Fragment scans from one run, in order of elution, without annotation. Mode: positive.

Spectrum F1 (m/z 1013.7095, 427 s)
259.2295;0.22 / 303.2175;0.39 / 477.3707;0.23 / 559.4495;0.89 / 560.4570;0.42 / 605.4547;0.40 / 606.4572;0.23 / 665.4776;0.36 / 666.4832;0.21 / 841.5836;0.16 / 1009.6954;0.22 / 1010.7096;0.21 / 1011.7109;1.00 / 1013.7220;0.87

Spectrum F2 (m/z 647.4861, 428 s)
207.0836;0.02 / 313.2638;0.02 / 331.2142;0.03 / 335.2107;0.11 / 336.2130;0.04 / 391.2372;0.05 / 507.3610;0.02 / 515.3322;0.08 / 516.3361;0.02 / 517.3425;0.02 / 644.4575;0.03 / 645.4704;0.08 / 645.5408;0.02 / 647.4855;1.00

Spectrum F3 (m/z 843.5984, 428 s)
319.2159;0.08 / 543.3635;0.04 / 545.3442;0.14 / 546.3492;0.06 / 547.3559;0.04 / 711.4490;0.05 / 712.4471;0.04 / 713.4636;0.06 / 715.4738;0.04 / 716.4794;0.04 / 840.5656;0.09 / 840.6171;0.06 / 841.5874;1.00 / 843.5990;0.75

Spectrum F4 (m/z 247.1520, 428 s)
83.0300;0.03 / 107.0321;0.07 / 124.0613;1.00 / 125.0655;0.05 / 148.0635;0.25 / 149.0682;0.04 / 165.0928;0.13

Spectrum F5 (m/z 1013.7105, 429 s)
123.0899;0.17 / 193.1082;0.14 / 303.2216;0.40 / 477.3704;0.18 / 559.4493;0.60 / 560.4464;0.21 / 605.4532;0.35 / 606.4598;0.21 / 619.4734;0.20 / 665.4825;0.40 / 666.4810;0.15 / 1010.6997;0.25 / 1011.7127;1.00 / 1013.7219;0.94

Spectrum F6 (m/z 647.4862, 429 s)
221.0977;0.01 / 313.2646;0.02 / 333.2315;0.02 / 335.2106;0.11 / 336.2154;0.03 / 389.2231;0.01 / 391.2399;0.07 / 392.2434;0.03 / 507.3621;0.02 / 515.3336;0.03 / 517.3435;0.02 / 644.4592;0.04 / 645.4733;0.07 / 647.4865;1.00

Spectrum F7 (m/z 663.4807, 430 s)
109.0749;0.09 / 177.0343;0.10 / 195.0815;0.08 / 313.2604;0.09 / 383.2354;0.12 / 405.2180;0.11 / 407.2693;0.09 / 489.3505;0.23 / 491.3695;0.08 / 507.3615;0.12 / 545.3773;0.08 / 563.3908;0.45 / 564.3912;0.16 / 661.4664;1.00

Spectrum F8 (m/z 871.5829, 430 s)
533.2504;0.23 / 534.2562;0.08 / 559.3605;0.08 / 561.3782;0.08 / 592.2691;0.24 / 593.2750;0.68 / 594.2777;0.23 / 727.4813;0.07 / 739.4857;0.05 / 743.4797;0.12 / 868.6147;0.14 / 869.6100;0.23 / 869.7293;0.05 / 871.5817;1.00

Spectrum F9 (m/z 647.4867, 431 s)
145.0773;0.01 / 313.2660;0.03 / 335.2103;0.14 / 336.2117;0.02 / 337.2234;0.01 / 391.2361;0.08 / 392.2427;0.02 / 504.3642;0.04 / 505.3628;0.01 / 517.3469;0.02 / 533.3791;0.03 / 644.4597;0.09 / 645.4674;0.12 / 647.4865;1.00

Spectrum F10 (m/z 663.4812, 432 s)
109.0741;0.17 / 177.0354;0.11 / 251.1126;0.12 / 383.2353;0.09 / 405.2182;0.14 / 407.2700;0.11 / 489.3524;0.13 / 491.3718;0.16 / 507.3629;0.41 / 508.3678;0.12 / 563.3881;0.75 / 564.3884;0.15 / 661.4673;1.00 / 663.4783;0.35

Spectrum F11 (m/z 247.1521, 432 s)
83.0295;0.05 / 107.0332;0.06 / 124.0614;1.00 / 125.0636;0.11 / 148.0632;0.27 / 165.0912;0.03

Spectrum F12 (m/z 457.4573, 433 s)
81.0391;0.25 / 83.0553;0.17 / 95.0566;1.00 / 96.0605;0.20 / 97.0720;0.27 / 109.0732;0.50 / 111.0876;0.13 / 113.0688;0.15 / 123.0914;0.38 / 137.1086;0.15 / 151.1256;0.14 / 165.0689;0.08 / 403.4221;0.23 / 404.4230;0.12

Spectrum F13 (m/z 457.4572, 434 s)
67.0201;0.13 / 69.0365;0.07 / 81.0393;0.36 / 83.0532;0.08 / 95.0563;1.00 / 96.0604;0.12 / 97.0724;0.23 / 109.0740;0.52 / 111.0890;0.09 / 113.0683;0.12 / 123.0909;0.35 / 137.1090;0.21 / 151.1267;0.11 / 403.4236;0.18

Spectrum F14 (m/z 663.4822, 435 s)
109.0739;0.13 / 155.0839;0.17 / 177.0349;0.12 / 251.1110;0.21 / 383.2368;0.18 / 407.2715;0.19 / 491.3701;0.29 / 507.3643;1.00 / 508.3669;0.28 / 563.3898;0.67 / 564.3938;0.30 / 660.4349;0.15 / 661.5029;0.65 / 663.4786;0.45

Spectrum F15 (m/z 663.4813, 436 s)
109.0729;0.18 / 251.1095;0.28 / 307.1411;0.17 / 383.2332;0.24 / 407.2676;0.22 / 491.3682;0.26 / 507.3633;1.00 / 508.3646;0.35 / 551.3280;0.19 / 563.3884;0.46 / 660.4974;0.24 / 661.4288;0.25 / 661.5006;0.95 / 663.4837;0.46

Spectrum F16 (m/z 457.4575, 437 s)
67.0213;0.15 / 69.0366;0.06 / 81.0385;0.32 / 83.0548;0.10 / 95.0564;1.00 / 96.0605;0.10 / 97.0730;0.18 / 109.0738;0.38 / 111.0899;0.16 / 113.0697;0.12 / 123.0912;0.22 / 137.1089;0.15 / 151.1259;0.07 / 403.4225;0.16

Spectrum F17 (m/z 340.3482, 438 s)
83.0554;0.02 / 88.0454;0.11 / 93.0413;0.02 / 97.0712;0.02 / 102.0632;0.06 / 111.0894;0.02 / 116.0810;0.03 / 133.0757;0.02 / 158.1349;0.02 / 163.1277;0.02 / 256.2500;0.06 / 303.2989;0.02 / 338.3376;0.03 / 340.3492;1.00

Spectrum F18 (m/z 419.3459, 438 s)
95.0562;0.05 / 105.0429;0.05 / 109.0736;0.02 / 125.0335;0.04 / 141.0318;0.05 / 153.0325;1.00 / 154.0362;0.11 / 416.3863;0.03 / 417.3808;0.03 / 419.3452;0.12

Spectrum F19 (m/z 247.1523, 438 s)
83.0279;0.05 / 107.0355;0.05 / 124.0618;1.00 / 125.0629;0.06 / 148.0639;0.21 / 149.0645;0.05 / 165.0924;0.12 / 189.0945;0.04

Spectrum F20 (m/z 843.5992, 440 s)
121.0755;0.08 / 319.2153;0.07 / 519.3758;0.06 / 545.3441;0.07 / 547.3532;0.08 / 643.4553;0.07 / 713.4658;0.42 / 714.4662;0.20 / 715.4738;0.08 / 825.5991;0.07 / 840.5763;0.12 / 840.6088;0.15 / 841.5921;0.39 / 843.6002;1.00

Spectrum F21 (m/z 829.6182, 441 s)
319.2152;0.08 / 529.3510;0.09 / 530.3499;0.03 / 531.3630;0.11 / 532.3686;0.03 / 559.3608;0.03 / 561.3746;0.04 / 655.4933;0.04 / 656.4944;0.02 / 657.5101;0.03 / 826.5869;0.09 / 827.6031;1.00 / 829.6169;0.71

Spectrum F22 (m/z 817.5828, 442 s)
184.0529;0.08 / 227.1129;0.07 / 277.2037;0.06 / 505.3480;0.06 / 507.3606;0.09 / 561.3464;0.06 / 615.4945;0.06 / 629.4741;0.10 / 673.4672;0.15 / 813.5880;0.06 / 814.5541;0.13 / 814.5917;0.11 / 815.5718;0.37 / 817.5834;1.00

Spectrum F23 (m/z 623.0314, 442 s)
289.9317;0.06 / 331.9447;0.11 / 351.9527;0.08 / 393.9642;0.21 / 413.9715;0.11 / 415.9665;0.12 / 455.9824;0.18 / 457.9782;0.07 / 475.9892;0.19 / 477.9857;0.35 / 540.0039;0.87 / 541.0068;0.08 / 558.0156;0.26 / 623.0320;1.00

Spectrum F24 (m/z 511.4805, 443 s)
81.0385;0.28 / 93.0396;0.21 / 95.0558;0.40 / 107.0584;0.21 / 109.0745;0.28 / 121.0753;1.00 / 135.0926;0.89 / 149.1100;0.48 / 256.2492;0.18 / 283.2504;0.18 / 415.4236;0.94 / 416.4264;0.27 / 433.4366;0.44 / 476.4396;0.25

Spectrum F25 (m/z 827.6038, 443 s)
251.2253;0.01 / 279.2164;0.01 / 319.2165;0.05 / 529.3521;0.12 / 530.3486;0.04 / 531.3647;0.13 / 532.3701;0.04 / 559.3593;0.02 / 655.4958;0.05 / 656.4931;0.02 / 657.5051;0.03 / 824.6061;0.02 / 825.5912;0.30 / 827.6044;1.00

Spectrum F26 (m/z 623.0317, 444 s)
289.9323;0.07 / 331.9437;0.12 / 351.9521;0.09 / 393.9639;0.24 / 413.9708;0.16 / 415.9676;0.15 / 455.9824;0.22 / 475.9900;0.21 / 477.9868;0.42 / 540.0042;0.95 / 541.0035;0.12 / 558.0151;0.35 / 621.4458;0.09 / 623.0319;1.00

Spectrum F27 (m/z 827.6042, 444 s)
319.2141;0.07 / 529.3464;0.13 / 530.3544;0.05 / 531.3632;0.10 / 532.3645;0.02 / 559.3610;0.03 / 599.5071;0.02 / 653.4708;0.03 / 655.4929;0.05 / 656.5001;0.03 / 824.6015;0.03 / 825.4415;0.02 / 825.5884;0.48 / 827.6040;1.00

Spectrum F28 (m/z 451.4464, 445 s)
95.0556;0.20 / 109.0726;0.08 / 111.0532;0.07 / 121.0767;0.12 / 123.0899;0.12 / 135.0900;0.10 / 142.1315;0.07 / 187.0172;1.00 / 209.0653;0.06 / 432.4158;0.16 / 433.4223;0.07 / 448.3592;0.08 / 449.2003;0.10 / 449.3653;0.15

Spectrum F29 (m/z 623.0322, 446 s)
289.9317;0.08 / 331.9443;0.09 / 351.9537;0.07 / 393.9636;0.18 / 413.9709;0.13 / 415.9678;0.12 / 455.9819;0.17 / 457.9797;0.07 / 475.9906;0.20 / 477.9857;0.30 / 540.0038;0.91 / 541.0054;0.09 / 558.0156;0.30 / 623.0315;1.00

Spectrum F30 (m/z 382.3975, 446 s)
83.0544;0.01 / 95.0552;0.03 / 133.0768;0.02 / 135.0927;0.03 / 149.0739;0.02 / 149.1078;0.02 / 159.0952;0.01 / 179.0506;0.02 / 189.1451;0.02 / 247.2281;0.02 / 312.3166;0.35 / 313.3193;0.07 / 380.3250;0.04 / 382.3970;1.00

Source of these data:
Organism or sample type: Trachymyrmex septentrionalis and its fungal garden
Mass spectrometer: impact HD
Sample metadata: material: fungus garden; extract: dichloromethane:methanol 2:1; chamber: bottom; latitude and longitude as deposited: 39.71 N, 74.66 W
Project: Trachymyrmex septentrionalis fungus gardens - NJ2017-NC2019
